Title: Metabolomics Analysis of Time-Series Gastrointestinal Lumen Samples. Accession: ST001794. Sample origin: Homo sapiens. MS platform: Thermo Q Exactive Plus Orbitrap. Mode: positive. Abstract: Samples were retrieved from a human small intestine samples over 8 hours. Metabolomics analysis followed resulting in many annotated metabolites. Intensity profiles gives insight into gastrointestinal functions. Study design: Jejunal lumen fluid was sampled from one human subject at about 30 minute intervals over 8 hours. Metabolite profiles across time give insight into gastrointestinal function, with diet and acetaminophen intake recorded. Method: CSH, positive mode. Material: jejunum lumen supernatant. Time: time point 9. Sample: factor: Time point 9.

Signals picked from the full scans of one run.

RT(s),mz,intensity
271,180.1603,1.4e5
271,688.5534,1.1e5
271,424.8985,1.9e5
271,689.5598,1.2e5
272,213.2285,1.5e5
272,570.5498,1.3e5
274,214.1491,6.5e5
274,214.1096,2.9e5
274,356.9109,2.6e5
274,214.0293,2.4e5
274,534.8748,1.6e5
274,196.2222,1.0e5
274,131.1629,6.0e5
274,196.1806,1.6e5
275,731.5962,3.5e5
275,759.6275,1.1e5
275,736.5526,2.7e5
275,561.3971,2.4e5
275,758.5339,2.0e5
275,576.4685,1.9e5
275,696.5589,1.8e5
275,196.1622,1.6e5
275,632.5309,1.2e5
275,159.0272,1.0e5
276,531.4101,4.6e5
276,214.0714,2.4e5
276,618.5153,1.2e5
276,214.0343,6.6e5
276,142.0044,3.4e5
276,220.9352,2.5e5
276,258.1509,1.1e5
277,553.3923,5.2e5
277,415.2742,2.0e5
277,252.0468,1.6e5
277,697.5622,1.2e5
277,284.9114,1.1e5
277,281.2682,1.0e5
278,214.1469,6.4e5
278,214.0303,4.8e5
278,196.2192,1.0e5
